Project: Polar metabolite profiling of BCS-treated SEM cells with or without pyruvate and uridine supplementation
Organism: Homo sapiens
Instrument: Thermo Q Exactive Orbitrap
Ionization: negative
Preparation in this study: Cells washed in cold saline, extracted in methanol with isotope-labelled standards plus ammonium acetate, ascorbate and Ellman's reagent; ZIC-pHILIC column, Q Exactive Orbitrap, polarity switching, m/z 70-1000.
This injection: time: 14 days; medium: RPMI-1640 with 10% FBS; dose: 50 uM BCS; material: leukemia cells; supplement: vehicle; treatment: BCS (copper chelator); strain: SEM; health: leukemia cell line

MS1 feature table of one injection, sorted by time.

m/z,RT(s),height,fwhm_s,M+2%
162.969,1082,1.9e5,12,-
384.875,1082,1.4e5,4,-
306.922,1082,1.3e5,37,-
85.752,1082,1.3e5,10,-
661.450,1082,9.7e4,13,-
614.304,1082,8.9e4,6,-
294.771,1082,8.8e4,8,-
509.841,1082,7.8e4,6,-
434.856,1082,6.9e4,10,-
359.891,1082,6.8e4,14,-
374.889,1082,6.8e4,7,-
860.052,1084,6.1e5,18,-
171.960,1084,3.8e5,29,-
203.986,1084,3.8e5,25,-
167.961,1084,3.4e5,28,-
860.385,1084,2.3e5,13,-
865.730,1084,2.3e5,10,-
580.813,1084,1.9e5,15,-
895.706,1084,1.6e5,6,-
803.406,1084,1.6e5,9,-
266.929,1084,1.6e5,21,-
205.974,1084,1.3e5,15,-
311.938,1084,1.3e5,19,-
253.927,1084,1.3e5,6,-
378.886,1084,1.3e5,7,-
73.727,1084,9.4e4,26,-
282.940,1084,8.6e4,7,-
71.013,1084,8.6e4,7,-
489.853,1085,9.8e4,6,-
162.954,1085,4.7e5,25,-
878.214,1085,3.1e5,22,-
182.989,1085,3.0e5,32,-
369.386,1085,1.7e5,4,-
386.881,1085,1.2e5,13,-
112.988,1085,1.0e5,13,-
417.861,1085,8.3e4,9,-
335.397,1085,7.9e4,6,-
230.947,1087,1.3e5,16,-
684.111,1087,1.2e5,11,-
188.871,1087,1.1e5,15,-
218.968,1087,1.0e5,22,-
123.003,1087,9.7e4,12,-
412.886,1087,8.8e4,16,-
139.001,1087,8.7e4,7,-
162.954,1088,3.0e5,7,-
122.972,1088,2.0e5,13,-
188.931,1088,1.9e5,13,-
162.904,1088,1.7e5,13,-
229.021,1088,1.5e5,10,-
334.734,1088,8.7e4,8,-
364.875,1088,6.7e4,6,-
481.887,1088,5.5e4,7,-
168.962,1090,1.5e5,13,-
363.886,1090,1.2e5,7,-
232.925,1090,1.0e5,5,-
390.923,1090,6.6e4,3,-
458.909,1090,6.6e4,6,-
200.957,1091,1.3e5,19,-
334.912,1091,1.1e5,9,-
205.974,1092,1.0e5,6,-
313.917,1092,6.5e4,7,-
540.819,1092,6.2e4,9,-
600.817,1092,5.7e4,6,-
293.920,1092,5.7e4,4,-
122.962,1094,1.2e5,7,-
620.785,1097,1.5e5,9,-
162.953,1097,1.4e5,8,-
71.014,1097,1.2e5,10,-
905.695,1097,7.1e4,6,-
134.985,1097,6.1e4,15,-
156.943,1097,5.8e4,11,-
673.769,1098,1.6e5,8,-
409.855,1098,5.4e4,11,-
375.869,1098,2.8e5,9,-
726.750,1098,1.4e5,10,-
746.746,1098,1.3e5,9,-
832.715,1098,9.7e4,6,-
668.765,1098,8.7e4,10,-
852.714,1098,8.1e4,9,-
461.837,1098,5.8e4,9,-
246.929,1098,5.5e4,12,-
562.800,1100,2.9e5,10,10
640.782,1100,1.4e5,7,-
693.765,1100,1.3e5,9,-
522.805,1100,5.1e5,9,6
408.855,1100,4.2e5,9,-
355.873,1100,3.3e5,9,-
628.773,1100,3.2e5,9,-
840.705,1100,2.4e5,8,-
734.737,1100,2.2e5,8,-
946.670,1100,1.9e5,8,-
779.734,1100,1.2e5,6,-
567.801,1100,1.0e5,9,-
701.751,1100,7.0e4,6,-
180.958,1100,6.7e4,14,-
469.823,1100,6.7e4,5,-
648.768,1101,8.2e4,7,-
456.834,1101,8.4e5,9,-
856.679,1101,1.5e5,6,-
288.895,1101,9.8e4,11,-
681.756,1101,9.7e4,5,-
432.873,1101,9.5e4,7,-
392.881,1101,9.1e4,9,-
383.856,1101,8.4e4,5,-
575.789,1101,7.3e4,6,-
246.910,1101,6.9e4,11,-
684.741,1101,5.8e4,6,-
595.785,1101,5.5e4,6,-
538.779,1103,2.1e5,8,18
644.746,1103,1.6e5,6,13
326.909,1103,1.2e5,9,-
363.860,1103,1.0e5,5,-
284.898,1103,1.0e5,9,-
636.759,1103,8.5e4,5,-
656.755,1103,7.3e4,5,-
689.743,1103,6.8e4,5,-
578.773,1103,1.6e5,6,-
286.916,1103,1.5e5,9,-
220.944,1103,1.4e5,9,-
750.714,1103,1.3e5,8,-
664.742,1103,6.4e4,5,-
697.730,1103,5.7e4,3,-
611.761,1103,5.6e4,5,-
472.808,1104,3.3e5,8,18
424.828,1104,9.2e4,6,-
432.816,1104,6.7e5,8,13
246.904,1104,2.9e5,13,-
180.932,1104,1.2e5,14,-
245.909,1104,1.0e5,9,-
660.720,1104,1.0e5,5,23
766.687,1104,8.5e4,6,-
594.747,1104,8.3e4,7,-
371.847,1104,5.7e4,5,-
366.844,1106,7.8e5,8,14
554.755,1106,1.6e5,6,-
610.723,1106,6.3e4,9,-
448.789,1106,4.3e5,9,21
488.782,1106,2.5e5,8,22
161.957,1106,1.5e5,15,-
184.929,1106,1.2e5,17,-
180.952,1106,1.0e5,17,-
782.660,1106,7.6e4,6,-
676.696,1106,7.6e4,6,-
440.803,1106,7.0e4,8,-
798.634,1106,6.8e4,6,-
302.890,1106,6.4e4,12,-
382.818,1108,5.5e5,9,23
504.755,1108,1.7e5,9,30
570.729,1108,1.5e5,8,-
200.942,1108,1.5e5,17,-
304.869,1108,8.3e4,12,-
692.670,1108,6.8e4,8,36
464.763,1109,3.8e5,8,26
156.952,1109,1.5e5,17,-
586.702,1109,1.2e5,8,-
626.697,1109,6.3e4,6,-
602.676,1110,1.1e5,10,-
482.735,1110,1.0e5,20,-
342.825,1111,9.7e5,11,21
398.792,1111,4.4e5,12,30
194.908,1111,2.6e5,17,-
520.729,1111,1.5e5,10,-
522.727,1111,5.9e4,9,-
846.559,1111,5.9e4,9,-
320.843,1112,1.6e5,17,-
480.737,1112,3.4e5,14,-
538.700,1112,6.6e4,14,-
580.695,1112,6.3e4,24,-
93.019,1112,6.2e4,26,-
724.617,1112,5.5e4,9,-
536.702,1113,1.1e5,22,-
115.076,1114,6.0e5,6,-
87.045,1114,3.0e5,104,-
177.931,1114,8.9e4,19,-
358.799,1115,7.9e5,20,29
416.764,1115,1.2e5,22,-
156.913,1115,2.0e5,20,-
436.773,1115,1.0e5,17,-
119.001,1115,7.6e4,23,-
240.857,1115,6.5e4,12,-
496.711,1116,2.7e5,22,45
458.755,1116,6.8e4,20,-
298.861,1116,6.6e4,15,-
139.975,1117,1.1e6,26,-
292.827,1117,9.9e5,15,25
374.773,1117,5.1e5,16,-
414.766,1117,3.6e5,22,-
336.817,1117,3.4e5,14,29
74.968,1117,1.5e5,23,-
97.984,1117,1.1e5,26,-
141.974,1117,1.1e5,22,-
618.652,1117,1.0e5,23,-
114.980,1117,7.7e4,26,-
196.926,1117,7.3e4,19,-
552.676,1117,7.3e4,19,-
634.625,1117,7.2e4,20,-
216.916,1117,6.5e4,22,-
98.949,1117,6.1e4,20,-
318.864,1117,5.5e4,14,-
129.019,1118,3.9e5,20,-
